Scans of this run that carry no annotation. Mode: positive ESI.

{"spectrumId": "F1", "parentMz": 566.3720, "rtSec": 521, "peaks": [[566.3723, 100], [227.2004, 49], [282.2790, 12], [564.3934, 12], [310.3115, 8], [563.9004, 8], [228.2017, 5], [283.2882, 5], [312.3132, 5], [133.0813, 3]]}

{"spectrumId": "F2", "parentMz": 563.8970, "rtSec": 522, "peaks": [[227.2000, 100], [563.8948, 27], [282.2801, 27], [561.4919, 23], [310.3099, 16], [561.3383, 16], [133.0849, 14], [561.3815, 13], [228.2040, 12], [543.4722, 11]]}

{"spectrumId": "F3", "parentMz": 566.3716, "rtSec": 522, "peaks": [[566.3735, 100], [227.2008, 34], [310.3138, 18], [282.2787, 14], [563.8918, 12], [117.0557, 8], [564.3958, 8], [117.0937, 7], [563.3239, 5], [199.1684, 5]]}

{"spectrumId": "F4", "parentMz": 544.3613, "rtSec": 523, "peaks": [[544.3588, 100], [227.2006, 28], [183.1737, 14], [165.0900, 12], [541.8502, 12], [542.4268, 12], [117.0923, 10], [537.1763, 8], [175.1289, 8], [228.2057, 8]]}

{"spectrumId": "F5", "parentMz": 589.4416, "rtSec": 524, "peaks": [[227.2002, 100], [117.0908, 81], [115.1113, 74], [173.1557, 61], [199.1706, 57], [171.1393, 45], [175.1322, 44], [197.0826, 23], [233.1735, 23], [115.0772, 20]]}

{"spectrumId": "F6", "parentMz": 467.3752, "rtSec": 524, "peaks": [[467.3721, 100], [108.0862, 18], [239.1472, 16], [95.0885, 15], [227.1992, 14], [151.1014, 12], [422.2791, 10], [254.2790, 10], [465.4095, 10], [421.3524, 10]]}

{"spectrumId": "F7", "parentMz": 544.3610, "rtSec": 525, "peaks": [[544.3596, 100], [227.1980, 28], [117.0944, 21], [165.0907, 15], [271.2274, 10], [279.2000, 10], [255.2278, 9], [512.1890, 8], [542.3857, 8], [169.0839, 8]]}

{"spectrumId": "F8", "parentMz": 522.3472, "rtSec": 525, "peaks": [[522.3439, 100], [227.2014, 36], [228.2057, 24], [133.0849, 18], [519.8279, 16], [171.1418, 14], [378.3289, 13], [173.1329, 12], [456.4820, 12], [341.1408, 12]]}

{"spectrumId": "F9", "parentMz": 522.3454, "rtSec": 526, "peaks": [[522.3518, 100], [227.2021, 26], [519.3416, 15], [111.0464, 14], [520.5819, 14], [85.1012, 13], [520.3659, 11], [135.1185, 10], [283.2584, 9], [229.2081, 9]]}

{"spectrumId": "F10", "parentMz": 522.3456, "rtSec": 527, "peaks": [[522.3439, 100], [284.2661, 25], [227.1986, 22], [439.3891, 20], [120.9749, 19], [174.0192, 16], [167.0147, 16], [435.3326, 15], [311.2959, 14], [478.4427, 14]]}

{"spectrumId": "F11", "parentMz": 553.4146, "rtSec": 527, "peaks": [[553.4085, 100], [551.7051, 15], [551.5278, 15], [550.6175, 13], [283.2640, 12], [281.2477, 11], [133.0870, 10], [268.2339, 10], [551.8729, 10], [264.2641, 9]]}

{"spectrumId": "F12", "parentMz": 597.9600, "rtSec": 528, "peaks": [[115.1138, 100], [243.1741, 59], [214.1528, 57], [175.1297, 54], [81.0331, 44], [117.0844, 43], [185.1364, 38], [595.4624, 35], [99.0818, 34], [231.1986, 31]]}

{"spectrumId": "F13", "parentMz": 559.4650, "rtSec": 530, "peaks": [[557.4578, 100], [557.3788, 91], [203.1290, 89], [233.1807, 68], [97.1022, 63], [556.3635, 63], [117.0908, 60], [247.1690, 60], [303.2330, 56], [199.1507, 55]]}

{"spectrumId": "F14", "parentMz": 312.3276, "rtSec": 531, "peaks": [[312.3263, 100], [189.1689, 10], [155.0320, 8], [157.1297, 8], [171.1156, 7], [296.2903, 7], [133.0819, 6], [253.2742, 6], [266.1708, 6], [310.3145, 4]]}

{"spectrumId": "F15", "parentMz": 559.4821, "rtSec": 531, "peaks": [[557.4540, 100], [557.3699, 53], [556.4468, 32], [87.0467, 28], [291.2643, 28], [233.1510, 27], [195.0140, 25], [293.2552, 23], [326.2538, 23], [556.3648, 23]]}

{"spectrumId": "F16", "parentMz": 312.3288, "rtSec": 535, "peaks": [[312.3263, 100], [269.3099, 11], [310.3100, 9], [143.0704, 8], [271.2763, 8], [268.2990, 8], [252.1654, 7], [308.8987, 7], [270.2783, 4]]}

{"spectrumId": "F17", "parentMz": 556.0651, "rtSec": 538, "peaks": [[117.0932, 100], [233.1714, 89], [255.2332, 67], [175.1333, 65], [554.4214, 64], [135.1183, 55], [186.1260, 51], [101.0612, 44], [553.3569, 43], [554.3455, 41]]}

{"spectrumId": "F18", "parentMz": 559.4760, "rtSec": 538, "peaks": [[559.4741, 100], [515.3085, 19], [117.0876, 19], [124.0876, 16], [557.4509, 14], [279.2411, 13], [175.1316, 12], [119.0844, 11], [147.1197, 11], [109.1019, 11]]}

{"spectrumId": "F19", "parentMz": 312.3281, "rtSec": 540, "peaks": [[312.3289, 100], [270.2750, 12], [279.2340, 7], [268.3093, 7], [255.1017, 6], [256.2171, 5], [154.0557, 5], [230.1439, 5], [241.1593, 4], [310.3098, 4]]}

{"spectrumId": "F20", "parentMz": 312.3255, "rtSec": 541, "peaks": [[312.3296, 100], [310.3104, 16], [81.0713, 8], [149.1274, 7], [97.1021, 6], [178.1136, 4], [266.2943, 4], [270.2850, 4]]}

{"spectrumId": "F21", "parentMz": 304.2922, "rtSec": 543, "peaks": [[80.0488, 100], [205.1173, 27], [289.1365, 20], [302.2986, 20]]}

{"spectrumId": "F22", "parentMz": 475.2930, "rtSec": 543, "peaks": [[98.9841, 100], [363.1725, 33], [419.2328, 28], [435.3555, 26], [473.3065, 25], [473.2695, 24], [165.0924, 21], [475.2913, 19], [251.0452, 17], [307.1078, 15]]}

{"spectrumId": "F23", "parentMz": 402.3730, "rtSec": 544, "peaks": [[402.3763, 100], [150.0924, 34], [400.3085, 8], [318.1808, 7], [148.0744, 6], [294.0655, 5], [130.0674, 4]]}

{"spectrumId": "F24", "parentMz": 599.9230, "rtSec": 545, "peaks": [[255.2335, 100], [599.9290, 83], [227.2017, 47], [256.2355, 38], [229.1452, 37], [89.0588, 36], [597.4188, 32], [255.2014, 31], [117.0898, 27], [87.0420, 26]]}

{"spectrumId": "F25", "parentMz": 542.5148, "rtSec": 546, "peaks": [[542.5115, 100], [524.5021, 94], [270.2765, 51], [525.5110, 49], [506.4894, 23], [252.2723, 19], [526.4673, 18], [254.2451, 17], [87.0490, 14], [93.0718, 14]]}

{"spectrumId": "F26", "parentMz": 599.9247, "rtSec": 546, "peaks": [[227.2008, 100], [599.9204, 94], [255.2321, 46], [133.0829, 29], [171.1360, 28], [175.1355, 26], [507.3151, 25], [300.9568, 22], [200.1212, 21], [372.7441, 21]]}

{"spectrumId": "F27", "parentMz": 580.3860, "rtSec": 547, "peaks": [[580.3873, 100], [117.0939, 18], [227.2034, 15], [561.4911, 15], [255.2311, 14], [559.4644, 13], [199.1707, 9], [175.1305, 9], [562.4868, 8], [277.2193, 8]]}

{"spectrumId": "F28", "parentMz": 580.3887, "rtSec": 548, "peaks": [[580.3881, 100], [255.2345, 28], [227.2010, 22], [577.9049, 19], [176.1345, 12], [559.4722, 10], [233.1740, 10], [87.0435, 10], [199.1725, 9], [101.0941, 8]]}

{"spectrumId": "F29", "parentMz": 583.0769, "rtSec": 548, "peaks": [[580.3906, 100], [580.8924, 91], [581.3975, 42], [283.2647, 21], [175.1280, 21], [186.1271, 17], [117.0892, 17], [302.2104, 15], [563.4681, 14], [564.5462, 13]]}

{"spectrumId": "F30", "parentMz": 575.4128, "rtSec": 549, "peaks": [[117.0897, 100], [175.1343, 44], [559.4758, 36], [573.3535, 35], [255.2335, 23], [215.1447, 20], [81.0306, 20], [277.2206, 19], [233.1733, 18], [115.0796, 15]]}

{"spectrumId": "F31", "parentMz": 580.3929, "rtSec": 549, "peaks": [[580.3863, 100], [559.4772, 17], [244.1735, 11], [117.0927, 11], [255.2253, 10], [175.1308, 10], [578.4200, 9], [256.2293, 8], [280.2648, 7], [296.2597, 7]]}

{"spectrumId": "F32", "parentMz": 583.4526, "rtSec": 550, "peaks": [[583.4542, 100], [580.3901, 25], [117.0924, 18], [215.1448, 18], [244.1667, 12], [580.8826, 11], [175.1349, 8], [186.1236, 8], [177.1123, 7], [581.3984, 7]]}

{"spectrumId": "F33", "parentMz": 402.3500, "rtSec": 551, "peaks": [[402.3477, 100], [177.0900, 31], [138.0670, 21], [137.0598, 18], [400.2748, 7], [133.0880, 6], [136.0512, 5], [400.3127, 5], [150.0689, 5], [178.0943, 4]]}

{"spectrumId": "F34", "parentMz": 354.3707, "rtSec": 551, "peaks": [[354.3701, 100], [352.3516, 11], [309.8932, 7], [94.1314, 6], [324.8169, 6], [142.1259, 6], [225.1169, 6], [325.0945, 6], [335.2975, 4], [124.0844, 4]]}

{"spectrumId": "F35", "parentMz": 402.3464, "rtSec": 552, "peaks": [[402.3503, 100], [138.0658, 35], [137.0580, 31], [178.0959, 22], [136.0522, 17], [177.0901, 17], [400.2375, 13], [400.3366, 8], [123.1155, 8], [131.0876, 8]]}

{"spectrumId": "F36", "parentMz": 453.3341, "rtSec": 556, "peaks": [[187.0368, 100], [453.3317, 98], [188.0438, 22], [189.0963, 10], [280.2586, 8], [329.1755, 8], [107.0809, 7], [125.0605, 7], [279.2309, 7], [291.1405, 7]]}

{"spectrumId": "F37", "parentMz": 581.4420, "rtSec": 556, "peaks": [[581.4404, 100], [579.5412, 6], [264.2445, 4], [579.4547, 4], [253.2539, 4], [578.5045, 3], [579.7050, 3], [181.1621, 3], [296.2598, 3], [215.1374, 3]]}

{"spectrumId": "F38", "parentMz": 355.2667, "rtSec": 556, "peaks": [[355.2650, 100], [159.1144, 18], [187.1495, 18], [211.1521, 16], [88.0758, 16], [133.1026, 15], [173.1174, 15], [121.1050, 13], [83.0827, 13], [143.0815, 12]]}

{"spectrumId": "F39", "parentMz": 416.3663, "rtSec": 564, "peaks": [[151.0756, 100], [416.3699, 51], [191.1088, 32], [159.0860, 6], [138.0742, 6], [414.3028, 6], [215.1846, 6], [177.0578, 5], [85.0983, 5], [201.1280, 5]]}

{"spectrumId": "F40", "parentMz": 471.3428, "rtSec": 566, "peaks": [[469.3160, 100], [469.3672, 50], [382.2655, 48], [190.1046, 40], [453.3668, 40], [469.4357, 40], [233.1719, 38], [312.2760, 38], [203.1293, 35], [391.3104, 35]]}

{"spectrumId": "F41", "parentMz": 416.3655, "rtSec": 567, "peaks": [[416.3638, 100], [151.0737, 66], [191.1045, 16], [150.0691, 11], [152.0808, 9], [164.0863, 5], [177.0882, 4], [123.0781, 4], [165.0881, 3], [373.3123, 3]]}

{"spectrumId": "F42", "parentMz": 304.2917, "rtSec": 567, "peaks": [[80.0508, 100], [152.1283, 28], [113.0631, 25], [287.1087, 25], [173.0017, 21], [300.8694, 21]]}

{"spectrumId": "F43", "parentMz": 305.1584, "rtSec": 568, "peaks": [[305.1592, 100], [80.0506, 16], [168.1059, 9], [182.9423, 9], [303.1528, 8], [289.1647, 7], [199.1674, 7], [99.1186, 6], [115.0712, 6], [113.0556, 6]]}

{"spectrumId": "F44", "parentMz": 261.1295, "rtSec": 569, "peaks": [[261.1320, 100], [224.1557, 9], [130.0666, 6], [244.1732, 6], [161.0943, 5]]}

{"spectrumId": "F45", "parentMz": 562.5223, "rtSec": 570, "peaks": [[544.5071, 100], [264.2635, 94], [282.2839, 84], [559.3876, 68], [560.3871, 66], [262.2531, 59], [545.5120, 43], [560.4794, 35], [559.3522, 31], [265.2760, 28]]}

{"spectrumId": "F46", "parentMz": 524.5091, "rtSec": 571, "peaks": [[522.5991, 100], [264.2676, 12], [506.4982, 11], [190.8979, 7], [265.2740, 6], [89.0618, 5], [507.4921, 5], [488.4868, 5], [474.1039, 4], [199.1684, 4]]}

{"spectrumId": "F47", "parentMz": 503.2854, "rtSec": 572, "peaks": [[503.2822, 100], [501.3549, 16], [457.2778, 10], [248.2229, 9], [254.1263, 9], [135.1189, 9], [277.8157, 8], [443.3179, 8], [401.2436, 7], [459.2740, 7]]}

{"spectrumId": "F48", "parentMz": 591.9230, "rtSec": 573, "peaks": [[589.3904, 100], [227.2034, 85], [255.2375, 73], [589.4261, 67], [590.3694, 67], [175.1278, 57], [367.2711, 52], [137.1378, 47], [340.1288, 43], [334.2404, 42]]}

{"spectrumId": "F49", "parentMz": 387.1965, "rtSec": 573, "peaks": [[387.1983, 100], [385.2625, 42], [179.0687, 24], [385.3492, 14], [341.1938, 14], [385.3734, 11], [339.3449, 10], [371.2398, 10], [213.9931, 9], [267.1386, 9]]}

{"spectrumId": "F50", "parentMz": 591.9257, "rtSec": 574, "peaks": [[227.2062, 100], [591.9224, 68], [310.3106, 67], [87.0446, 58], [373.7611, 37], [377.2191, 37], [589.4229, 35], [590.4153, 34], [284.2651, 32], [427.2655, 32]]}

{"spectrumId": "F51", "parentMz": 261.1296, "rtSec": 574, "peaks": [[261.1284, 100], [188.0695, 14], [201.0521, 9], [231.0294, 8], [172.0714, 6], [123.1173, 5]]}

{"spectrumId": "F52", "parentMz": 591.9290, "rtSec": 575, "peaks": [[227.2024, 100], [589.4026, 78], [591.9290, 75], [588.3751, 73], [352.2482, 63], [589.4413, 48], [283.2650, 47], [80.9471, 42], [588.8987, 37], [589.3450, 35]]}

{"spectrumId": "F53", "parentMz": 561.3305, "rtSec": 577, "peaks": [[559.3824, 100], [561.3244, 80], [559.5169, 37], [165.1041, 15], [97.1006, 15], [559.4792, 14], [515.3263, 13], [263.2569, 12], [166.1286, 11], [559.3301, 11]]}

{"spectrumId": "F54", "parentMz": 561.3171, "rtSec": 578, "peaks": [[559.3810, 100], [545.4998, 17], [559.5198, 13], [559.4836, 12], [282.2818, 12], [457.2787, 11], [117.0854, 10], [203.1858, 10], [411.2776, 10], [515.3193, 10]]}

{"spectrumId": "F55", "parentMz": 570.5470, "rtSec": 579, "peaks": [[570.5419, 100], [552.5336, 39], [284.2914, 27], [553.5377, 19], [285.2978, 10], [266.2872, 9], [535.5273, 9], [554.5468, 7], [568.3987, 6], [534.5200, 6]]}

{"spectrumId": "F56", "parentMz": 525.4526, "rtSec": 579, "peaks": [[525.4547, 100], [522.6014, 79], [523.5986, 70], [523.2842, 19], [522.3085, 11], [133.0883, 10], [521.2630, 10], [339.2748, 9], [133.0238, 9], [267.1726, 9]]}

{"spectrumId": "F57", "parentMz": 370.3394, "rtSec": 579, "peaks": [[161.1305, 100], [147.1149, 76], [95.0851, 69], [189.1648, 68], [135.1218, 46], [259.2508, 43], [175.1488, 41], [109.1002, 39], [83.0846, 37], [165.1629, 36]]}

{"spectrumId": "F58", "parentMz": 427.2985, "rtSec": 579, "peaks": [[427.3031, 100], [175.1134, 18], [165.0884, 14], [111.1149, 14], [173.0927, 13], [177.1256, 12], [219.1330, 11], [90.9749, 10], [79.0766, 10], [189.0893, 8]]}

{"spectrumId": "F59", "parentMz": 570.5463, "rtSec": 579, "peaks": [[570.5430, 100], [552.5333, 52], [553.5372, 25], [284.2959, 24], [534.5231, 13], [285.2976, 8], [286.2725, 7], [266.2868, 5], [97.1039, 4], [280.3038, 4]]}

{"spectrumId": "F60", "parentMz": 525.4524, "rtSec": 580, "peaks": [[522.6005, 100], [525.4485, 84], [523.5978, 43], [523.2884, 9], [523.3467, 9], [98.9836, 6], [191.9030, 6], [487.5091, 6], [523.2243, 6], [307.2220, 5]]}

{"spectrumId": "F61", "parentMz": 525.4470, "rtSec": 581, "peaks": [[522.5970, 100], [523.6031, 46], [508.5153, 15], [190.9057, 14], [522.4496, 11], [220.0987, 8], [191.9061, 8], [403.2628, 8], [405.2133, 8], [522.4922, 7]]}

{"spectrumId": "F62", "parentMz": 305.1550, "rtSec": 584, "peaks": [[305.1568, 100], [80.0489, 23], [113.0622, 8], [81.0452, 5], [212.2408, 5], [303.1772, 4], [218.0966, 4], [209.1563, 3], [234.1604, 3]]}

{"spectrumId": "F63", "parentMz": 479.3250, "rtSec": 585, "peaks": [[479.3254, 100], [98.9849, 50], [465.3827, 15], [267.1794, 13], [98.9627, 9], [216.1426, 9], [476.2878, 9], [436.3715, 8], [477.2472, 8], [387.7008, 7]]}

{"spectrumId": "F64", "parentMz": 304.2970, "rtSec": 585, "peaks": [[304.3013, 100], [221.0946, 3], [285.0673, 3], [302.2786, 3], [80.0509, 3]]}

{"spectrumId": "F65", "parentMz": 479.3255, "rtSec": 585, "peaks": [[479.3235, 100], [98.9835, 68], [477.3990, 23], [116.9979, 12], [458.8092, 10], [355.2619, 9], [436.0936, 9], [261.0749, 8], [107.0679, 7], [311.2889, 7]]}

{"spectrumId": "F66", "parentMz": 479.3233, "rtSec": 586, "peaks": [[479.3203, 100], [98.9846, 61], [311.1340, 24], [158.9663, 10], [80.9511, 10], [435.3597, 8], [264.2571, 8], [428.3039, 7], [227.2010, 7], [283.1671, 7]]}

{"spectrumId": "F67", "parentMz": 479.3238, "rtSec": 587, "peaks": [[479.3249, 100], [98.9837, 77], [267.1681, 17], [124.9368, 13], [311.1392, 9], [240.1191, 8], [286.0761, 8], [326.6872, 8], [465.3873, 8], [477.3820, 8]]}

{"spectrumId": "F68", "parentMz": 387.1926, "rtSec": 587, "peaks": [[387.1983, 100], [385.2628, 34], [341.1869, 13], [184.8918, 11], [361.8865, 5], [367.3533, 5], [385.1803, 5], [339.3476, 5], [374.4483, 5], [133.0894, 4]]}

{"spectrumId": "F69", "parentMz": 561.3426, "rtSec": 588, "peaks": [[559.3770, 100], [559.5213, 31], [124.0884, 14], [125.0759, 11], [559.4243, 11], [546.5148, 9], [311.3125, 8], [165.0848, 7], [558.7331, 5], [276.1199, 5]]}

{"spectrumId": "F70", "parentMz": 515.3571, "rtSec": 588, "peaks": [[515.3508, 100], [512.3092, 10], [333.3430, 8], [469.2563, 8], [144.0830, 8], [512.3992, 7], [469.3280, 7], [369.2212, 7], [133.0977, 6], [244.9977, 6]]}

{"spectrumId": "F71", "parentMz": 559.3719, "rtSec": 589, "peaks": [[165.0959, 100], [556.4158, 92], [203.1272, 74], [284.2925, 70], [166.1019, 59], [328.8594, 59], [204.1324, 55], [283.2576, 47], [97.0995, 46], [451.9922, 46]]}

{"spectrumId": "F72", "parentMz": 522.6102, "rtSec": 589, "peaks": [[191.8981, 100], [307.8687, 67], [190.9016, 65], [480.3288, 65], [430.3102, 58], [252.0406, 56], [480.2941, 56], [227.1987, 52], [492.3592, 52], [185.1339, 50]]}

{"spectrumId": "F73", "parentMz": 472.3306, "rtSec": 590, "peaks": [[472.3278, 100], [306.0830, 21], [175.0189, 19], [470.2825, 16], [188.0358, 15], [222.9794, 15], [391.3102, 13], [333.2504, 13], [469.3360, 13], [428.2546, 12]]}

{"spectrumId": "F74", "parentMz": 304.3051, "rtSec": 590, "peaks": [[80.0507, 100], [186.2210, 61], [137.9651, 46], [302.2464, 37]]}

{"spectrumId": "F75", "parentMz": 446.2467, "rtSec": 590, "peaks": [[446.2477, 100], [443.3321, 97], [151.0808, 63], [400.2276, 63], [304.9815, 58], [189.0927, 46], [341.1967, 36], [371.2214, 31], [444.3365, 31], [225.0395, 30]]}

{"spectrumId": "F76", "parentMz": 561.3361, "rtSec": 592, "peaks": [[559.3820, 100], [559.5005, 32], [282.2796, 22], [515.3185, 15], [175.1354, 9], [525.4716, 8], [516.3521, 8], [513.3995, 7], [558.3738, 7], [165.0901, 7]]}

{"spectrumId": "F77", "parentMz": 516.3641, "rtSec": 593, "peaks": [[516.3568, 100], [514.3542, 34], [264.2590, 29], [319.2252, 28], [443.0100, 27], [439.3209, 24], [411.2556, 21], [132.0986, 20], [513.2764, 19], [490.8177, 18]]}

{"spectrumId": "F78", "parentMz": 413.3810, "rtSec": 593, "peaks": [[413.3798, 100], [97.0662, 25], [109.0653, 13], [411.2008, 12], [136.0233, 8], [302.1851, 8], [80.9515, 8], [199.1465, 8], [109.0975, 6], [177.1263, 5]]}

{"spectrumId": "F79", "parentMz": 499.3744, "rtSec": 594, "peaks": [[499.3725, 100], [133.0233, 47], [87.0425, 20], [457.2765, 9], [457.3456, 8], [412.3172, 8], [497.2412, 7], [411.3274, 7], [458.3454, 7], [203.1273, 6]]}

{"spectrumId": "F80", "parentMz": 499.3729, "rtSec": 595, "peaks": [[499.3722, 100], [457.3425, 25], [98.9854, 20], [87.0455, 16], [133.0228, 16], [497.3511, 14], [457.2786, 14], [134.0251, 11], [161.1340, 11], [457.0014, 11]]}

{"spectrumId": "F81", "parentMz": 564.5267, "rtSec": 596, "peaks": [[561.3212, 100], [264.2661, 93], [562.3263, 59], [546.5184, 46], [265.2708, 25], [252.2642, 18], [516.3148, 17], [311.2218, 16], [547.5129, 14], [282.2814, 11]]}

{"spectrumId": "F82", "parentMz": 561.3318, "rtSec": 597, "peaks": [[561.3256, 100], [559.3816, 68], [546.5217, 33], [264.2676, 33], [558.4579, 15], [559.5237, 14], [252.2707, 9], [515.3218, 9], [124.0402, 5], [329.2013, 5]]}

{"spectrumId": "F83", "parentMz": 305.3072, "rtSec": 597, "peaks": [[80.0489, 100], [261.1107, 67], [80.9470, 57], [123.0769, 56], [303.1838, 51], [163.0992, 27]]}

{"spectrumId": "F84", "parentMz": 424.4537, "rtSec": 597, "peaks": [[424.4531, 100], [87.0437, 5], [377.3160, 5], [195.1268, 3], [379.3076, 3], [95.0873, 3], [139.1189, 3], [406.3533, 3], [409.1783, 2], [119.9539, 2]]}

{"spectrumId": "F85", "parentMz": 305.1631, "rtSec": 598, "peaks": [[252.0430, 100], [80.0493, 97], [291.2456, 86], [80.9443, 76], [113.0573, 69], [303.1444, 62]]}

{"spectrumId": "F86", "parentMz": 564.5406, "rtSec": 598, "peaks": [[264.2689, 100], [561.3233, 48], [546.5229, 30], [562.3266, 28], [547.5355, 24], [265.2776, 23], [499.3726, 15], [252.2694, 13], [282.2798, 11], [529.5345, 10]]}

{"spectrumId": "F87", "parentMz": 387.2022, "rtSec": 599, "peaks": [[387.1990, 100], [385.2594, 41], [341.1893, 26], [215.1445, 10], [342.2010, 9], [385.2160, 9], [252.1451, 6], [133.0852, 5], [385.1258, 5], [369.2708, 5]]}

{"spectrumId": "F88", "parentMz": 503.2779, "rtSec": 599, "peaks": [[503.2778, 100], [457.2755, 15], [501.3455, 14], [500.3857, 10], [501.2960, 8], [458.2810, 7], [460.1130, 6], [501.2513, 5], [399.2364, 5], [133.0187, 4]]}

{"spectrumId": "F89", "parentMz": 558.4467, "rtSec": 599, "peaks": [[558.4540, 100], [87.0441, 53], [515.3384, 38], [556.4340, 37], [515.3141, 34], [556.3601, 32], [253.1161, 32], [411.2853, 29], [124.0882, 27], [555.3987, 27]]}

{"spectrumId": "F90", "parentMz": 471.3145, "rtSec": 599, "peaks": [[199.0199, 100], [240.1468, 91], [469.1979, 91], [207.1406, 88], [448.8542, 85], [468.3714, 85], [301.1738, 82], [423.3778, 82], [468.4138, 82], [200.1766, 79]]}

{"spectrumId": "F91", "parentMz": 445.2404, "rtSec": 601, "peaks": [[445.2392, 100], [443.3267, 23], [399.2393, 12], [341.1980, 11], [400.2308, 9], [377.2222, 8], [225.0460, 7], [377.8806, 7], [107.9666, 6], [359.0378, 6]]}

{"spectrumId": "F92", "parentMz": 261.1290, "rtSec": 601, "peaks": [[261.1316, 100], [245.1203, 7], [90.9783, 7], [233.8991, 7]]}

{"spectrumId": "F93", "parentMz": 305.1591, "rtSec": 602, "peaks": [[305.1582, 100], [80.0475, 13], [205.1364, 10], [137.1336, 8], [121.9565, 7], [303.1469, 7], [303.1914, 6], [114.0639, 5]]}

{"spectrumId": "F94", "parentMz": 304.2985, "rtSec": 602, "peaks": [[304.3005, 100], [80.0475, 7], [246.2251, 3], [162.9951, 3], [87.0439, 3], [245.0756, 2], [302.3122, 2], [246.9197, 2], [257.1003, 2]]}

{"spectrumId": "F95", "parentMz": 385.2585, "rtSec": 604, "peaks": [[383.2800, 100], [385.2587, 91], [341.1940, 22], [154.9647, 15], [162.8868, 14], [322.3280, 11], [137.0559, 10], [295.1806, 10], [205.1792, 10], [143.0632, 10]]}

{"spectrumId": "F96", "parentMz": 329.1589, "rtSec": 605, "peaks": [[90.9766, 100], [216.8938, 96], [254.9091, 96], [327.2032, 93], [245.0680, 82], [313.1671, 79]]}

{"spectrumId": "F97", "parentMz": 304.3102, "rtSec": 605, "peaks": [[80.0517, 100], [302.3086, 65], [147.1137, 31], [223.8715, 31], [243.2583, 26], [287.1075, 25], [225.0752, 23], [258.1452, 21], [266.1408, 21], [302.7151, 20]]}

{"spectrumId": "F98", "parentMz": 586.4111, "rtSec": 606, "peaks": [[586.4083, 100], [157.1249, 14], [583.8897, 13], [583.3754, 12], [582.8752, 11], [378.8699, 10], [583.2977, 10], [583.5453, 8], [81.0698, 8], [266.8604, 7]]}

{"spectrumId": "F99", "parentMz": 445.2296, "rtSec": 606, "peaks": [[443.2950, 100], [399.2426, 63], [140.0502, 45], [443.3282, 38], [321.2163, 35], [162.0515, 28], [177.0879, 28], [133.0852, 27], [242.7845, 25], [443.3589, 24]]}

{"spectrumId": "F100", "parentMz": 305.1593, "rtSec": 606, "peaks": [[305.1569, 100], [113.0635, 9], [80.0529, 5], [91.0529, 5], [138.9025, 5], [303.1335, 5], [259.0440, 4]]}

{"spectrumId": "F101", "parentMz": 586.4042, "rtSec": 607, "peaks": [[586.4114, 100], [584.5569, 14], [101.0684, 11], [583.3658, 10], [457.3340, 10], [332.2823, 10], [244.1590, 9], [583.9723, 9], [157.1207, 9], [297.2919, 8]]}

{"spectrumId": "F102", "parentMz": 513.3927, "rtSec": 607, "peaks": [[513.3901, 100], [147.0444, 33], [510.3630, 29], [467.3672, 19], [183.2065, 15], [131.0369, 13], [159.1158, 13], [239.1560, 13], [313.2935, 13], [133.0875, 12]]}

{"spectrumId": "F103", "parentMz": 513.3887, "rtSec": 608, "peaks": [[513.3897, 100], [147.0397, 24], [469.3172, 15], [510.3978, 14], [157.1282, 11], [344.2488, 10], [463.8089, 10], [511.3958, 9], [311.1875, 9], [466.4004, 8]]}

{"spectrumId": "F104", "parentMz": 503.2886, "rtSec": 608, "peaks": [[503.2836, 100], [411.2747, 12], [501.3071, 10], [501.3528, 10], [165.9258, 8], [180.0727, 6], [354.9700, 6], [245.1091, 6], [190.9064, 5], [443.3327, 5]]}

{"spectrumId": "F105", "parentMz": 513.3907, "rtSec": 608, "peaks": [[513.3897, 100], [292.8088, 22], [147.0392, 13], [511.3978, 9], [511.2163, 7], [148.0482, 6], [314.2010, 6], [374.8799, 6], [510.2492, 6], [495.3629, 5]]}

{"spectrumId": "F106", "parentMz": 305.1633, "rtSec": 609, "peaks": [[80.0518, 100], [89.0738, 88], [184.8400, 68], [113.0595, 57]]}

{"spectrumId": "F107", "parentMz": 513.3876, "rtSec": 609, "peaks": [[513.3922, 100], [147.0453, 92], [133.0831, 44], [411.3217, 25], [465.3811, 22], [469.3191, 19], [274.2014, 19], [471.1981, 19], [171.1423, 18], [229.2146, 17]]}

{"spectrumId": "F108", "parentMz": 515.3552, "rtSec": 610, "peaks": [[515.3588, 100], [513.3878, 31], [147.0383, 29], [497.0993, 7], [512.5013, 7], [87.0455, 6], [90.9736, 6], [221.0734, 6], [363.2670, 6], [512.3780, 6]]}

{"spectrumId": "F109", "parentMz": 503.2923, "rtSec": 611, "peaks": [[501.3684, 100], [360.3907, 51], [415.2384, 47], [457.9770, 39], [242.2769, 38], [500.9179, 36], [147.0807, 35], [165.0900, 32], [260.2446, 32], [387.2548, 30]]}

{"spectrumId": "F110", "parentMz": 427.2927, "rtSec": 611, "peaks": [[365.3602, 100], [425.3074, 61], [90.9703, 53], [423.9768, 51], [221.1125, 41], [354.2666, 41], [316.9779, 39], [245.0874, 35], [413.3386, 35]]}

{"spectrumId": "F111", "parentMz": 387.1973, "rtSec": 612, "peaks": [[387.2005, 100], [341.1939, 38], [385.2596, 26], [385.2935, 13], [217.0899, 7], [170.1084, 7], [352.6817, 5], [133.0884, 4], [171.1171, 4], [191.1782, 4]]}

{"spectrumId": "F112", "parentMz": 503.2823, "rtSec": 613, "peaks": [[503.2784, 100], [458.2888, 13], [501.3326, 10], [486.9325, 8], [457.2662, 8], [119.0867, 7], [291.2282, 6], [339.2424, 6], [132.9845, 6], [401.2468, 6]]}

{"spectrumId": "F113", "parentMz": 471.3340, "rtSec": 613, "peaks": [[471.3318, 100], [469.3386, 14], [187.0380, 13], [468.9861, 5], [319.1454, 4], [427.5012, 4], [270.2035, 4], [451.9985, 4], [432.3260, 4], [468.3692, 4]]}

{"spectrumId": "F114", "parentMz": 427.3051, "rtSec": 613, "peaks": [[427.3024, 100], [89.0656, 12], [425.2828, 12], [247.1798, 8], [370.0456, 7], [115.9632, 7], [307.0901, 7], [275.2015, 6], [305.0883, 6], [205.1226, 6]]}

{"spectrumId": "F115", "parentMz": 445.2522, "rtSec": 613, "peaks": [[443.2978, 100], [443.3380, 61], [399.2279, 34], [341.1917, 31], [443.2247, 28], [206.8998, 23], [398.2318, 23], [191.1802, 22], [80.9470, 20], [319.0741, 19]]}

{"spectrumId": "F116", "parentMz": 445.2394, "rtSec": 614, "peaks": [[445.2411, 100], [443.3360, 33], [443.2979, 27], [399.2413, 13], [132.1031, 8], [322.0863, 8], [149.0580, 7], [89.0602, 7], [165.0919, 6], [401.8000, 6]]}

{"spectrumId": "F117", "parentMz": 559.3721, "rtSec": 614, "peaks": [[559.3791, 100], [556.4247, 16], [556.3631, 14], [87.0431, 14], [515.3228, 11], [557.4313, 10], [91.0575, 10], [101.0992, 8], [299.1557, 8], [313.2059, 8]]}

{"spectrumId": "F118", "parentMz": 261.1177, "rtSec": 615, "peaks": [[215.8616, 100], [243.8902, 100]]}

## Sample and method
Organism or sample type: Homo sapiens
Mass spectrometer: maXis
Study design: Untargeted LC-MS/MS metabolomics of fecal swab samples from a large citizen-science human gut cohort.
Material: feces
Clinical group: unhealthy (not otherwise specified)
Extract: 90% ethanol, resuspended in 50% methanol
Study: AmericanGut3K dataset
Tags: Fecal
